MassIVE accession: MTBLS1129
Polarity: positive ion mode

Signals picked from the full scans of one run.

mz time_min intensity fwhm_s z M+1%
848.535 7.85 7.4e3 3 1 46
816.585 7.85 6.2e3 4 - -
793.559 7.85 5.0e3 5 - -
487.207 7.85 4.4e3 3 - -
667.491 7.85 3.2e3 4 - -
679.463 7.85 3.0e3 3 1 46
91.504 7.85 1.6e4 24 - -
520.509 7.85 5.5e3 3 1 34
457.349 7.85 3.2e3 4 1 38
426.297 7.86 1.0e4 3 - -
427.304 7.86 8.3e3 65 - -
282.277 7.86 4.2e3 3 - -
91.008 7.86 3.9e3 21 - -
218.151 7.86 3.8e3 2 - -
230.141 7.86 3.1e3 2 - -
559.132 7.87 1.5e4 3 1 45
426.292 7.87 1.1e4 3 - -
371.102 7.87 9.1e3 3 1 34
355.069 7.87 7.5e3 3 1 30
383.327 7.87 7.3e3 3 - -
404.313 7.87 6.6e3 3 - -
893.554 7.87 4.5e3 14 - -
471.329 7.87 4.2e3 6 - -
248.059 7.87 3.2e3 3 - -
414.271 7.87 4.0e3 4 - -
494.315 7.88 9.6e3 18 1 16
165.990 7.88 1.1e4 25 - -
167.987 7.88 4.7e3 24 - -
400.302 7.88 4.3e3 2 - -
99.513 7.89 1.4e4 22 - -
218.148 7.89 3.7e3 2 - -
471.336 7.89 4.1e3 3 - -
100.956 7.90 7.0e3 24 - -
115.963 7.90 5.2e3 23 - -
220.026 7.90 3.7e3 13 - -
140.996 7.90 1.4e4 26 - -
460.269 7.90 3.9e3 13 - -
98.961 7.91 1.8e4 24 - -
384.310 7.91 4.0e3 4 - -
190.107 7.91 3.2e3 27 - -
111.020 7.91 5.2e3 14 - -
280.095 7.91 4.6e3 8 - -
825.479 7.91 3.7e3 38 1 65
866.520 7.92 3.0e3 5 - -
428.336 7.92 1.0e4 11 1 24
236.073 7.92 5.3e3 3 - -
560.412 7.92 4.4e3 19 - -
706.594 7.92 4.1e3 7 - -
406.265 7.93 6.9e3 15 - -
143.959 7.93 9.3e3 23 - -
516.385 7.93 6.6e3 4 - -
142.988 7.93 5.9e3 23 - -
145.954 7.93 4.3e3 21 - -
247.167 7.93 4.3e3 13 - -
284.910 7.93 3.7e3 21 - -
381.295 7.93 3.5e3 3 - -
604.436 7.93 3.1e3 11 - -
328.320 7.94 5.1e3 3 1 22
100.510 7.94 6.0e3 23 - -
247.163 7.94 4.6e3 11 - -
162.102 7.94 3.7e3 20 - -
261.130 7.95 8.7e3 33 - -
472.363 7.95 8.1e3 9 - -
404.316 7.95 9.1e3 3 - -
362.240 7.95 3.9e3 9 - -
89.507 7.95 3.4e3 38 - -
184.986 7.96 1.6e4 23 - -
217.104 7.96 9.6e3 10 - -
667.562 7.96 7.2e3 3 1 43
384.306 7.96 4.6e3 5 - -
164.117 7.96 3.4e3 31 - -
578.420 7.96 3.1e3 2 - -
516.347 7.97 1.2e4 4 1 25
186.981 7.97 6.3e3 23 - -
536.408 7.97 3.9e3 4 - -
384.314 7.97 3.7e3 4 - -
882.497 7.97 3.1e3 8 - -
230.141 7.98 3.4e3 4 - -
280.095 7.98 5.6e3 2 - -
560.404 7.98 4.4e3 2 - -
408.339 7.99 4.6e3 6 - -
351.224 7.99 3.9e3 2 - -
370.330 7.99 9.3e3 4 1 26
425.215 8.00 7.2e3 19 - -
770.610 8.00 4.3e3 12 - -
559.390 8.00 3.0e3 16 - -
196.314 8.00 8.0e3 66 - -
445.230 8.00 7.2e3 3 1 29
332.331 8.01 1.7e4 1 - -
310.310 8.01 1.1e4 1 - -
241.883 8.01 9.8e3 2 - -
393.211 8.01 9.2e3 2 - -
316.929 8.01 8.3e3 2 - -
199.967 8.01 3.6e3 4 - -
520.375 8.01 9.7e3 4 1 29
378.243 8.01 8.1e3 3 - -
387.197 8.01 7.3e3 3 1 30
430.329 8.01 4.8e3 4 - -
445.334 8.01 4.5e3 56 - -
562.415 8.01 3.7e3 5 - -
466.531 8.01 3.4e3 3 - -
744.594 8.02 6.8e3 16 - -
406.536 8.02 4.6e3 3 - -
400.304 8.02 4.3e3 10 - -
282.281 8.02 4.1e3 9 - -
321.314 8.02 3.3e3 6 - -
762.589 8.02 1.1e4 24 - -
422.301 8.02 9.2e3 6 - -
360.321 8.02 3.8e3 8 - -
230.141 8.02 3.3e3 2 - -
513.214 8.02 3.2e3 4 - -
229.142 8.03 9.2e3 11 - -
165.112 8.03 3.7e3 23 - -
489.360 8.04 8.4e3 61 - -
177.115 8.04 3.2e3 7 - -
280.095 8.04 4.9e3 3 - -
343.786 8.04 3.9e3 4 - -
788.621 8.05 7.7e3 18 - -
732.553 8.05 4.4e3 26 - -
248.055 8.05 3.4e3 2 - -
395.313 8.06 1.8e4 2 - -
396.347 8.06 7.3e3 4 1 29
111.020 8.06 4.6e3 4 - -
396.342 8.07 7.2e3 4 1 30
158.153 8.07 4.1e3 20 - -
399.246 8.07 3.6e3 4 - -
104.106 8.07 4.8e3 7 - -
564.439 8.07 4.8e3 6 - -
218.148 8.07 4.3e3 4 - -
282.277 8.07 3.3e3 3 - -
337.271 8.08 5.1e3 4 - -
865.521 8.08 5.0e3 25 - -
440.311 8.08 4.4e3 3 - -
248.059 8.08 3.5e3 2 - -
560.408 8.08 7.7e3 8 - -
393.218 8.08 5.6e3 3 1 27
605.544 8.09 3.9e3 5 - -
236.073 8.09 6.4e3 2 - -
893.558 8.09 6.0e3 21 1 49
868.543 8.09 5.0e3 35 - -
548.538 8.09 4.6e3 5 1 39
356.315 8.09 3.5e3 3 - -
588.537 8.09 3.2e3 4 - -
724.520 8.10 5.1e3 18 - -
229.142 8.11 6.4e3 2 - -
867.540 8.11 1.2e4 34 - -
400.298 8.11 4.0e3 3 - -
866.524 8.11 3.5e3 8 - -
280.095 8.11 3.3e3 4 - -
220.026 8.12 4.6e3 11 - -
515.359 8.12 3.2e3 7 - -
339.286 8.13 1.6e4 3 1 17
586.424 8.13 6.9e3 7 1 32
428.329 8.13 3.5e3 4 - -
339.182 8.13 1.9e4 5 1 19
798.539 8.13 1.9e4 7 - -
301.075 8.13 1.4e4 11 1 17
741.535 8.13 1.4e4 7 - -
372.293 8.13 1.0e4 7 1 22
359.240 8.13 8.0e3 66 - -
874.551 8.13 7.8e3 5 1 38
236.070 8.13 7.6e3 8 - -
441.299 8.13 5.4e3 7 1 27
381.209 8.13 5.3e3 5 - -
643.256 8.13 4.9e3 9 1 31
747.489 8.13 4.9e3 4 1 50
812.608 8.13 4.5e3 17 - -
797.518 8.13 4.3e3 8 - -
711.408 8.13 4.1e3 4 1 42
821.644 8.13 3.6e3 6 1 70
610.417 8.13 3.5e3 3 1 44
475.151 8.13 3.2e3 2 - -
455.315 8.13 3.1e3 4 - -
780.837 8.14 2.2e4 3 1 7
876.567 8.14 2.0e4 6 1 41
808.869 8.14 2.0e4 3 - -
830.566 8.14 1.9e4 4 1 38
835.662 8.14 1.8e4 4 1 47
723.494 8.14 1.7e4 4 - -
327.226 8.14 1.5e4 4 1 19
790.564 8.14 1.4e4 4 1 34
818.596 8.14 1.3e4 4 1 35
783.074 8.14 1.2e4 3 - -
764.547 8.14 1.1e4 4 1 32
378.209 8.14 9.6e3 5 1 25
247.241 8.14 9.5e3 4 1 20
824.551 8.14 9.2e3 3 - -
788.559 8.14 9.1e3 4 1 33
724.510 8.14 8.4e3 5 - -
337.103 8.14 7.5e3 31 - -
721.476 8.14 7.4e3 4 - -
751.566 8.14 7.2e3 4 - -
363.285 8.14 7.1e3 3 1 22
820.610 8.14 7.1e3 5 - -
713.443 8.14 6.6e3 19 1 37
726.044 8.14 6.4e3 2 - -
749.510 8.14 5.1e3 4 - -
822.529 8.14 4.7e3 8 1 38
158.963 8.14 4.7e3 14 - -
900.565 8.14 4.3e3 5 1 48
561.410 8.14 4.3e3 15 - -
774.540 8.14 4.2e3 3 - -
542.488 8.14 3.7e3 5 1 41
226.952 8.14 3.4e3 20 - -
577.520 8.14 3.4e3 11 - -
773.503 8.14 3.3e3 4 - -
882.493 8.14 3.3e3 8 - -
361.235 8.14 2.2e4 49 1 25
848.538 8.14 2.1e4 7 1 43
666.483 8.14 2.0e4 4 1 36
793.564 8.14 1.7e4 5 - -
740.557 8.14 1.0e4 3 - -
753.580 8.14 9.6e3 3 - -
729.583 8.14 7.4e3 5 - -
744.594 8.14 6.6e3 15 - -
463.203 8.14 6.3e3 5 1 25
858.591 8.14 5.3e3 4 - -
349.183 8.14 5.1e3 49 - -
752.537 8.14 4.8e3 24 - -
557.222 8.14 4.7e3 7 1 29
670.420 8.14 4.6e3 16 1 24
722.490 8.14 3.6e3 4 - -
651.565 8.15 2.0e4 3 1 39
757.542 8.15 1.9e4 4 - -
483.245 8.15 6.9e3 3 1 24
799.542 8.15 5.1e3 6 - -
461.263 8.15 4.6e3 4 - -
163.099 8.15 3.6e3 5 - -
844.614 8.15 3.2e3 4 - -
365.136 8.15 3.2e3 17 - -
677.574 8.15 3.2e3 3 - -
719.630 8.17 9.7e3 3 1 47
893.552 8.17 5.1e3 12 1 43
512.520 8.17 5.2e3 2 1 39
612.432 8.17 3.4e3 2 - -
292.114 8.17 3.2e3 40 - -
512.514 8.18 5.4e3 3 1 38
865.526 8.18 4.0e3 10 - -
612.440 8.18 3.6e3 3 - -
538.534 8.19 1.8e4 3 1 40
136.021 8.19 6.3e3 167 - -
220.026 8.19 5.1e3 1 - -
218.148 8.20 3.9e3 2 - -
383.203 8.21 1.5e4 24 - -
564.548 8.21 9.9e3 4 1 45
400.304 8.21 3.9e3 31 - -
351.285 8.21 3.3e3 3 - -
494.565 8.22 9.8e3 3 1 38
359.243 8.22 7.2e3 3 - -
421.231 8.22 5.2e3 12 - -
248.055 8.22 4.0e3 3 - -
451.316 8.22 1.1e4 2 1 25
199.187 8.22 1.0e4 79 1 10
353.239 8.22 3.3e3 1 - -
399.250 8.23 3.8e3 26 - -
339.345 8.23 3.6e3 18 - -
354.284 8.24 7.6e3 52 - -
194.153 8.24 1.9e4 173 1 15
762.589 8.24 7.7e3 21 - -
230.141 8.24 3.7e3 5 - -
220.023 8.25 5.7e3 10 - -
218.151 8.25 3.9e3 4 - -
384.311 8.25 3.6e3 3 - -
868.547 8.25 3.3e3 13 - -
229.142 8.25 9.7e3 2 - -
568.561 8.25 3.2e3 4 1 46
245.099 8.25 3.0e3 7 - -
788.621 8.26 5.2e3 14 - -
568.567 8.26 3.8e3 5 1 39
724.520 8.26 3.1e3 9 - -
236.073 8.26 6.4e3 1 - -
515.357 8.26 3.1e3 17 - -
610.577 8.28 5.3e3 3 1 39
311.313 8.29 6.1e3 9 - -
247.167 8.29 5.8e3 4 - -
280.095 8.29 4.9e3 2 - -
336.324 8.29 4.8e3 4 1 29
220.026 8.30 5.0e3 3 - -
384.305 8.30 3.6e3 5 - -
428.334 8.30 8.2e3 18 - -
218.148 8.30 3.6e3 2 - -
516.385 8.31 5.7e3 25 - -
189.112 8.31 4.6e3 39 - -
177.112 8.31 3.3e3 15 - -
804.542 8.32 3.7e3 2 - -
357.138 8.33 7.9e3 74 - -
372.291 8.33 8.8e3 4 1 19
149.082 8.34 6.0e3 50 - -
230.141 8.34 4.6e3 4 - -
460.269 8.34 3.6e3 21 - -
445.334 8.34 4.4e3 25 - -
218.148 8.35 3.3e3 2 - -
280.095 8.35 5.1e3 7 - -
312.091 8.37 6.4e3 4 1 23
341.304 8.37 5.5e3 3 - -
327.198 8.37 3.1e3 18 - -
229.139 8.37 1.1e4 10 - -
248.055 8.38 4.5e3 7 - -
686.435 8.38 3.8e3 14 1 30
566.568 8.39 5.5e3 4 1 42
807.578 8.39 4.2e3 3 - -
633.151 8.39 3.8e3 2 - -
708.504 8.40 1.7e4 20 - -
663.453 8.40 1.3e4 15 - -
685.434 8.40 8.4e3 14 - -
284.295 8.41 4.3e3 3 - -
343.288 8.41 4.2e3 9 - -
230.138 8.41 3.9e3 2 - -
522.597 8.41 1.3e4 4 1 38
218.151 8.41 3.5e3 3 - -
709.507 8.42 7.1e3 21 1 26
384.311 8.42 3.5e3 8 - -
218.148 8.42 3.8e3 8 - -
820.609 8.43 3.9e3 4 1 46
245.102 8.44 3.3e3 4 - -
809.583 8.45 8.8e3 15 - -
776.586 8.45 6.1e3 3 1 32
732.559 8.46 1.6e4 3 1 37
737.516 8.46 6.1e3 3 1 43
705.589 8.46 4.1e3 7 - -
229.142 8.47 1.1e4 4 - -
638.604 8.47 3.8e3 3 - -
688.534 8.48 2.0e4 4 1 37
693.491 8.48 9.7e3 4 1 39
638.613 8.48 3.5e3 3 - -
152.117 8.49 3.2e3 3 - -
649.463 8.50 1.8e4 4 1 37
162.102 8.50 4.8e3 38 - -
209.199 8.51 1.8e4 2 - -
284.295 8.51 1.7e4 3 1 22
332.332 8.51 1.7e4 1 - -
312.325 8.51 1.0e4 2 - -
241.883 8.51 9.4e3 2 - -
316.930 8.51 7.7e3 2 - -
167.993 8.51 6.6e3 2 - -
406.266 8.51 7.4e3 23 - -
236.070 8.51 6.5e3 44 - -
247.167 8.51 6.5e3 7 - -
284.292 8.51 3.1e3 2 - -
584.488 8.52 9.9e3 3 1 36
577.412 8.52 7.4e3 14 - -
628.509 8.52 5.3e3 4 1 39
832.576 8.52 4.8e3 4 - -
471.332 8.52 4.6e3 39 - -
158.964 8.52 3.6e3 32 - -
473.360 8.52 1.9e4 4 1 28
540.463 8.52 1.1e4 4 1 37
512.432 8.52 8.0e3 4 1 33
229.139 8.53 1.2e4 8 - -
428.334 8.53 7.5e3 7 - -
354.283 8.53 6.0e3 14 - -
516.381 8.53 4.0e3 3 - -
472.364 8.54 6.1e3 2 - -
247.163 8.54 6.0e3 6 - -
177.112 8.54 3.7e3 22 - -
139.096 8.54 3.2e3 43 - -
384.304 8.54 3.1e3 6 - -
280.098 8.55 4.8e3 4 - -
245.102 8.55 3.4e3 4 - -
175.096 8.55 3.2e3 9 - -
280.095 8.55 5.4e3 7 - -
218.151 8.55 3.1e3 5 - -
413.635 8.59 5.1e3 2 - -
167.033 8.59 4.7e3 4 - -
149.023 8.59 1.7e4 5 - -
429.240 8.59 1.1e4 4 - -
121.028 8.59 5.1e3 4 - -
472.358 8.60 4.5e3 5 - -
190.109 8.60 4.1e3 13 - -
280.098 8.61 4.4e3 3 - -
166.105 8.61 9.2e3 53 - -
176.118 8.61 3.2e3 29 - -
550.628 8.64 9.0e3 4 1 42
625.392 8.64 7.1e3 11 - -
220.023 8.64 6.9e3 6 - -
248.055 8.64 5.0e3 10 - -
685.432 8.64 4.8e3 4 1 49
582.369 8.64 3.7e3 8 - -
401.341 8.64 3.2e3 3 - -
425.213 8.65 1.5e4 64 1 25
781.556 8.65 4.2e3 5 - -
832.579 8.65 3.3e3 8 - -
349.183 8.65 5.6e3 16 - -
481.285 8.66 7.9e3 3 1 25
218.148 8.66 3.5e3 13 - -
235.043 8.66 3.3e3 18 - -
459.302 8.66 1.1e4 3 1 31
403.238 8.66 4.7e3 3 - -
261.130 8.67 1.2e4 31 - -
459.298 8.67 8.6e3 4 1 38
504.359 8.67 5.7e3 4 1 34
158.153 8.67 3.5e3 57 - -
306.128 8.67 3.3e3 11 - -
220.026 8.67 6.7e3 3 - -
234.040 8.68 2.2e4 144 - -
280.095 8.68 3.7e3 3 - -
787.599 8.69 5.0e3 10 - -
427.301 8.69 4.7e3 13 - -
204.122 8.69 3.0e3 5 - -
428.334 8.70 4.5e3 30 - -
